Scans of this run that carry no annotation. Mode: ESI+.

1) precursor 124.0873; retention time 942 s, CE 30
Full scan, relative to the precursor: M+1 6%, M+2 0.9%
124.087  100, 107.061  2, 84.045  2, 83.061  6

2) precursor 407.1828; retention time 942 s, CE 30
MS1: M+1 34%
264.268  12, 184.073  27, 149.023  21, 116.053  14, 93.037  100, 75.027  18, 71.086  10, 57.071  4

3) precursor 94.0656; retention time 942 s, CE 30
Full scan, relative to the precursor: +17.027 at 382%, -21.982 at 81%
94.066  100, 92.099  5, 71.030  4, 67.055  1, 54.035  18

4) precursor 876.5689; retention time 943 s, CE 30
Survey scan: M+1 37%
626.519  12, 625.516  43, 604.536  6, 603.533  25, 184.073  4, 146.982  100, 86.097  30, 81.071  4

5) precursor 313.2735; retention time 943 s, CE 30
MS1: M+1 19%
313.274  36, 109.102  22, 95.086  39, 85.102  55, 83.086  25, 81.070  24, 71.086  79, 69.071  14, 57.071  100, 57.034  29

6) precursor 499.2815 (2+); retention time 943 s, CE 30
355.194  13, 337.275  44, 335.166  100, 186.969  39, 127.039  10, 109.101  11, 97.029  18, 95.086  16, 91.039  15, 85.029  30

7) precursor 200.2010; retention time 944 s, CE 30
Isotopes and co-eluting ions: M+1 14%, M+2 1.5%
200.202  100, 158.154  3, 144.138  1, 114.092  3, 90.977  2, 85.102  3, 74.061  4, 72.045  4, 71.086  5, 57.071  4

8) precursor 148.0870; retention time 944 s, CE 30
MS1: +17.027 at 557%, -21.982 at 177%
148.087  41, 123.965  100, 84.045  5, 64.928  24

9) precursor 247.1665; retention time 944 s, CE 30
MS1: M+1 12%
148.087  5, 125.091  5, 124.087  100

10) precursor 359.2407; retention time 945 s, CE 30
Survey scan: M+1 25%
359.240  100, 186.603  7, 80.467  9, 66.147  7

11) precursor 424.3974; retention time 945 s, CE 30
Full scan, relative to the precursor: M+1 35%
424.398  100, 332.175  7, 269.734  5, 165.092  39, 93.037  44, 81.071  5

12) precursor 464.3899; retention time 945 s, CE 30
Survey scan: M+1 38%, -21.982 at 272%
464.388  100, 452.649  28, 379.593  29, 108.508  31, 103.660  26, 83.774  29, 59.413  28

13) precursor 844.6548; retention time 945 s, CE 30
184.074  100

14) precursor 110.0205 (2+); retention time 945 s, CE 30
131.975  21, 113.964  24, 98.513  12, 97.010  4, 96.010  32, 87.506  6, 87.005  100

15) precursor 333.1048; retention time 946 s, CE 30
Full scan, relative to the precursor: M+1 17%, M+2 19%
333.103  100, 297.063  4, 264.331  5, 137.122  4, 92.099  11

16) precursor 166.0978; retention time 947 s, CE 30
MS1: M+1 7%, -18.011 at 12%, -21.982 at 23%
166.098  30, 148.087  18, 125.091  5, 125.083  16, 125.071  9, 124.087  100, 107.061  13, 84.961  8, 83.061  4

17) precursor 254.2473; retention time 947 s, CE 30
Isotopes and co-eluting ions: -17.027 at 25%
254.246  64, 212.239  92, 175.809  51, 109.102  84, 95.086  92, 83.086  73, 81.071  50, 71.086  69, 69.071  100, 57.071  81

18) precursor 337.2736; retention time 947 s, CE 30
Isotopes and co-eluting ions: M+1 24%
337.273  39, 109.102  52, 97.102  26, 95.086  92, 83.086  45, 81.071  100, 69.071  59, 67.055  66, 57.034  30, 55.055  30

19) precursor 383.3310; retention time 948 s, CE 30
383.332  100, 150.050  8, 117.863  8, 89.024  6, 81.071  10, 74.085  6

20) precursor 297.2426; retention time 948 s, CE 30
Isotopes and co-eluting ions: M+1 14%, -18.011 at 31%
196.904  46, 109.101  47, 97.102  45, 95.086  68, 83.086  79, 81.070  85, 71.086  60, 69.071  62, 67.055  47, 57.071  100

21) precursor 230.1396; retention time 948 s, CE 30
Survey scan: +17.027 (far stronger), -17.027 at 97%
230.141  100, 201.929  14, 122.946  13

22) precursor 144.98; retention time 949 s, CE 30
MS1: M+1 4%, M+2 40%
144.983  11, 121.966  100, 62.930  19, 59.061  5

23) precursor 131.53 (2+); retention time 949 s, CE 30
108.518  20, 100.511  15, 99.513  44, 98.513  28, 98.008  25, 97.010  78, 96.010  20, 89.003  15, 88.005  51, 87.005  100

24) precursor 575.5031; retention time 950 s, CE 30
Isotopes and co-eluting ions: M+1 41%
123.117  32, 109.102  65, 95.086  99, 85.102  32, 83.086  38, 81.070  100, 71.086  70, 69.071  38, 67.055  60, 57.071  67

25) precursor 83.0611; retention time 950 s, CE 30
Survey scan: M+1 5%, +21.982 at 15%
83.061  100, 64.547  29, 54.359  22, 53.854  24, 51.877  21

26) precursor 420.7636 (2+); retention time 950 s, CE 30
507.365  21, 506.359  71, 502.330  16, 336.171  24, 335.167  100, 333.151  18, 163.016  7, 125.000  17, 86.097  61, 71.086  7

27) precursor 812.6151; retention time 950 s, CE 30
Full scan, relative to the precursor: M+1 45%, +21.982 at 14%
184.074  100, 86.097  10

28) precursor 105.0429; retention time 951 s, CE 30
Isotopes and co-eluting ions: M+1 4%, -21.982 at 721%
64.017  100, 58.066  12

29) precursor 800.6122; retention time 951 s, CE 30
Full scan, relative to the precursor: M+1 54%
184.073  100, 86.097  7

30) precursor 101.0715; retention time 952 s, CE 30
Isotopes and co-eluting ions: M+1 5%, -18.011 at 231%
60.045  100, 59.061  42

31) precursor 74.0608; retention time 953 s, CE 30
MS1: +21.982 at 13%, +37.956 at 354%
74.061  100, 69.532  2, 64.114  2, 58.192  2, 57.034  23, 56.370  2, 56.050  42

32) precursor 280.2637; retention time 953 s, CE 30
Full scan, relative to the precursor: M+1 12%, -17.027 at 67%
272.047  27, 252.271  30, 245.227  31, 149.024  46, 123.117  30, 109.101  42, 95.086  100, 83.086  32, 81.070  37, 57.071  35

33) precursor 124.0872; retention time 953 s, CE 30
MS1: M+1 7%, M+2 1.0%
124.087  100, 107.061  2, 84.056  1, 84.045  2, 83.061  7

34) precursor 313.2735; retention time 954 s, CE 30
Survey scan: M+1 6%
313.273  39, 109.102  26, 95.086  31, 85.102  36, 83.086  22, 81.071  20, 71.086  80, 69.071  9, 57.071  100, 57.034  22

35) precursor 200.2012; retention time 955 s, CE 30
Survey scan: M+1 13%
200.202  100, 158.154  3, 130.124  1, 114.092  1, 90.978  3, 85.102  3, 74.061  3, 72.045  3, 71.086  7, 57.071  2

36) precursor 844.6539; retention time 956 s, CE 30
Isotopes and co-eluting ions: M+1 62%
184.073  100, 86.097  5

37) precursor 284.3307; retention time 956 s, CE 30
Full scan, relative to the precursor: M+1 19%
284.330  100, 97.102  5, 81.070  6, 57.070  5

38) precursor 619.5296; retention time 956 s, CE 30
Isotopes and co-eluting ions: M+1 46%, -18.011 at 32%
339.288  35, 121.102  47, 109.102  71, 97.102  57, 95.086  100, 83.086  64, 81.070  78, 69.071  63, 67.055  45, 57.071  43

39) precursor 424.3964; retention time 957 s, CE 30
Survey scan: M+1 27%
424.398  100, 253.213  4, 165.092  9, 149.023  6, 134.995  4, 93.037  9, 57.071  5, 55.004  4

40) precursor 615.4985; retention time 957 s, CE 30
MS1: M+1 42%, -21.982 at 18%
261.221  45, 135.118  46, 123.117  44, 121.102  46, 109.102  59, 95.086  89, 83.086  43, 81.071  100, 69.071  42, 67.055  68

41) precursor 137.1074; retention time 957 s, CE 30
137.108  100, 123.843  4, 112.126  4, 110.060  4, 109.076  8, 97.077  6, 94.065  5, 72.027  4

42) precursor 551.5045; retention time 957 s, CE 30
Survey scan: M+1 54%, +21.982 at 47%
523.821  12, 111.911  11, 109.102  15, 97.102  10, 95.086  57, 85.102  33, 83.086  45, 81.071  36, 71.086  100, 57.071  80

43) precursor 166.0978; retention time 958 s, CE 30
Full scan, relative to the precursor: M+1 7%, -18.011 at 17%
166.098  33, 148.087  17, 125.082  15, 125.071  9, 124.087  100, 107.061  18, 84.960  7

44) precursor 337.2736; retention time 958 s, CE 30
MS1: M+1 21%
337.274  40, 109.101  62, 97.102  30, 95.086  78, 93.070  27, 83.086  53, 81.070  100, 69.071  59, 67.055  72, 57.034  25

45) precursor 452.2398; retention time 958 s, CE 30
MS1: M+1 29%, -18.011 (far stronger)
452.242  49, 116.053  17, 105.074  29, 93.037  83, 91.058  92, 79.022  34, 77.042  100, 75.027  28, 61.011  12, 59.032  20

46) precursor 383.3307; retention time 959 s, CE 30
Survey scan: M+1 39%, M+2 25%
383.332  100, 226.349  12, 225.524  11, 142.691  10, 96.600  10, 81.071  15

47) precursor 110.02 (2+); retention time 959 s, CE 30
131.974  18, 113.964  22, 98.513  11, 96.010  23, 87.507  6, 87.005  100

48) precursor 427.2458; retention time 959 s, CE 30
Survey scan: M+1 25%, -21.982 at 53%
427.246  100, 315.121  33, 301.142  25, 275.723  5, 189.016  30, 171.005  7, 167.104  54, 164.984  4, 56.923  4, 50.938  4

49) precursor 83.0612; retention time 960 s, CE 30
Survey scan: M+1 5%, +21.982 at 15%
83.061  100, 60.529  67

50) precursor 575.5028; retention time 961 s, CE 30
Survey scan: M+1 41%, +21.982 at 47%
283.262  17, 109.101  45, 95.086  75, 85.102  40, 83.086  51, 81.071  100, 71.086  52, 67.055  74, 57.071  67, 55.055  17

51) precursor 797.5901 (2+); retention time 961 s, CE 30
626.522  5, 625.517  14, 603.535  5, 184.073  100, 146.982  17, 125.000  5

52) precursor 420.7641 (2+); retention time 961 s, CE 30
507.366  24, 506.363  80, 502.331  9, 447.286  10, 336.170  10, 335.166  100, 333.150  22, 184.073  9, 163.016  8, 86.097  58

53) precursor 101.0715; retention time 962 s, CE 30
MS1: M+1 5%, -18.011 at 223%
60.045  100, 59.061  46

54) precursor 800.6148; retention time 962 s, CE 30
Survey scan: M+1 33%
184.074  100, 86.097  8

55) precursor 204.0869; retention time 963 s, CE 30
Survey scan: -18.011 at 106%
204.088  45, 138.054  49, 131.974  100, 126.055  68, 114.055  45, 113.964  87, 112.916  37

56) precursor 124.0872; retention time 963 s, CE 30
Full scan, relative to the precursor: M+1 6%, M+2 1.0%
124.087  100, 107.061  2, 84.056  1, 84.045  3, 83.061  6

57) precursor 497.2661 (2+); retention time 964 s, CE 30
335.167  94, 334.156  16, 333.151  100, 184.074  14, 173.024  12, 104.107  12, 97.029  14, 95.086  15, 91.040  17, 85.029  33

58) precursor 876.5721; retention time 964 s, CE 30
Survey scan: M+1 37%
626.518  16, 625.517  44, 604.532  5, 603.540  21, 184.074  4, 146.982  100, 95.086  5, 86.097  29, 67.055  5

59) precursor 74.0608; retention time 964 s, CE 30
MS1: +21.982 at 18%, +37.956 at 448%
74.061  100, 68.334  2, 63.759  2, 58.699  2, 58.029  2, 57.071  2, 57.034  21, 56.050  46

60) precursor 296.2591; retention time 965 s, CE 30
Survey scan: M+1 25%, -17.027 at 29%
135.117  58, 111.118  54, 97.102  55, 95.086  75, 83.087  100, 81.071  96, 71.086  43, 69.071  86, 67.055  40, 57.071  42

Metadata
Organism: Zea mays
Acquired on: Thermo Q Exactive Orbitrap
Run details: method: positive mode; time: 16 days after pollination; material: Maize kernel; treatment: control temperature (normal day / normal night); chromatography: Reversed phase; ACE Excel 2 C18-PFP (100 x 2.1mm, 2um)
Data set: 2014 Biotron Experiment Metabolites
Accession: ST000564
